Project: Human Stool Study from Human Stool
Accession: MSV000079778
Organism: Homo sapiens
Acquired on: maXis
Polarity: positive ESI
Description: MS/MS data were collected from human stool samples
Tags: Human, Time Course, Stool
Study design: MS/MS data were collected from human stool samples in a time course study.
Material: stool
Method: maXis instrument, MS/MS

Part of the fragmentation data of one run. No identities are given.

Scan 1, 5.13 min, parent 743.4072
#1 133.0848 | 27
#2 166.0904 | 12
#3 270.1830 | 11
#4 305.1543 | 12
#5 349.1827 | 11
#6 372.0727 | 11
#7 375.1945 | 11
#8 393.2118 | 14
#9 415.2458 | 11
#10 437.2500 | 16
#11 525.2765 | 11
#12 740.3978 | 16
#13 740.8990 | 13
#14 743.4016 | 100

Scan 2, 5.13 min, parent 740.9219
#1 120.9734 | 49
#2 133.0861 | 64
#3 155.0698 | 53
#4 157.0699 | 48
#5 177.1128 | 100
#6 229.1579 | 50
#7 239.1462 | 54
#8 261.1330 | 52
#9 270.1784 | 51
#10 419.2249 | 48
#11 437.2347 | 50
#12 481.2562 | 75
#13 525.2893 | 59
#14 657.3840 | 50

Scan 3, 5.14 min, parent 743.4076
#1 121.0894 | 11
#2 133.0866 | 26
#3 137.0611 | 12
#4 177.1143 | 39
#5 218.1069 | 11
#6 261.1312 | 12
#7 270.1880 | 13
#8 305.1550 | 13
#9 402.1519 | 15
#10 641.9151 | 11
#11 740.4028 | 20
#12 740.9017 | 19
#13 741.3801 | 22
#14 743.4027 | 100

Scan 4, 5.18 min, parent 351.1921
#1 135.0682 | 25
#2 136.0755 | 23
#3 138.0894 | 16
#4 139.0957 | 20
#5 148.0756 | 100
#6 149.0775 | 14
#7 166.0856 | 76
#8 167.0897 | 19
#9 177.0759 | 22
#10 194.0818 | 30
#11 195.0793 | 17
#12 208.0961 | 22
#13 231.1476 | 40
#14 273.1616 | 22

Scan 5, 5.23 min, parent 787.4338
#1 133.0852 | 15
#2 155.0738 | 21
#3 177.1118 | 14
#4 207.1140 | 13
#5 229.1596 | 13
#6 287.1404 | 19
#7 463.1503 | 13
#8 481.2568 | 13
#9 566.2785 | 15
#10 741.3730 | 18
#11 784.4185 | 19
#12 784.9072 | 14
#13 785.4095 | 13
#14 787.4258 | 100

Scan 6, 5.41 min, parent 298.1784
#1 126.0916 | 51
#2 152.0710 | 36
#3 166.0866 | 94
#4 178.0856 | 37
#5 180.1018 | 36
#6 211.1228 | 36
#7 212.1311 | 36
#8 213.1380 | 51
#9 225.1372 | 28
#10 226.1443 | 20
#11 271.1416 | 25
#12 272.1485 | 33
#13 285.1598 | 100
#14 286.1612 | 37

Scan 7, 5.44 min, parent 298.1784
#1 126.0925 | 49
#2 132.0813 | 33
#3 152.0719 | 43
#4 160.0786 | 36
#5 166.0852 | 87
#6 178.0855 | 48
#7 180.1020 | 34
#8 211.1230 | 50
#9 212.1311 | 54
#10 213.1376 | 44
#11 225.1397 | 34
#12 271.1447 | 31
#13 272.1525 | 36
#14 285.1579 | 100

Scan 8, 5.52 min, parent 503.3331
#1 119.0831 | 19
#2 151.1093 | 18
#3 175.0913 | 15
#4 175.1466 | 16
#5 179.0908 | 20
#6 219.1501 | 14
#7 229.1167 | 14
#8 233.0802 | 13
#9 265.1447 | 36
#10 343.1772 | 15
#11 345.1378 | 19
#12 346.1518 | 18
#13 409.1858 | 12
#14 503.3341 | 100

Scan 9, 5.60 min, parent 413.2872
#1 95.0820 | 12
#2 111.0880 | 14
#3 119.0832 | 12
#4 216.1678 | 12
#5 258.0699 | 13
#6 269.0574 | 13
#7 275.0407 | 19
#8 277.0851 | 19
#9 291.1208 | 18
#10 295.9480 | 13
#11 317.1819 | 14
#12 319.0468 | 12
#13 334.1259 | 13
#14 413.2856 | 100

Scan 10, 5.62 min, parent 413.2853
#1 110.0595 | 8
#2 120.0858 | 10
#3 140.1084 | 9
#4 161.1308 | 9
#5 170.0699 | 11
#6 181.0780 | 8
#7 194.9487 | 9
#8 272.1013 | 8
#9 295.2130 | 10
#10 312.8986 | 8
#11 331.2867 | 8
#12 367.1476 | 10
#13 411.2737 | 12
#14 413.2878 | 100

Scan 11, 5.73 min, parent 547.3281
#1 126.0894 | 5
#2 225.1383 | 8
#3 271.1472 | 12
#4 272.1500 | 23
#5 273.1567 | 9
#6 297.1595 | 21
#7 298.1663 | 100
#8 299.1690 | 25
#9 420.2211 | 5
#10 422.2416 | 50
#11 423.2480 | 26
#12 424.2505 | 7
#13 545.3065 | 6
#14 547.3267 | 52

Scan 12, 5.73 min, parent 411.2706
#1 123.0816 | 6
#2 130.0646 | 9
#3 159.1111 | 8
#4 172.0791 | 7
#5 241.0064 | 6
#6 241.8403 | 6
#7 277.1115 | 6
#8 295.2132 | 7
#9 331.2254 | 6
#10 351.2512 | 12
#11 359.2455 | 9
#12 393.2547 | 7
#13 409.2536 | 7
#14 411.2701 | 100
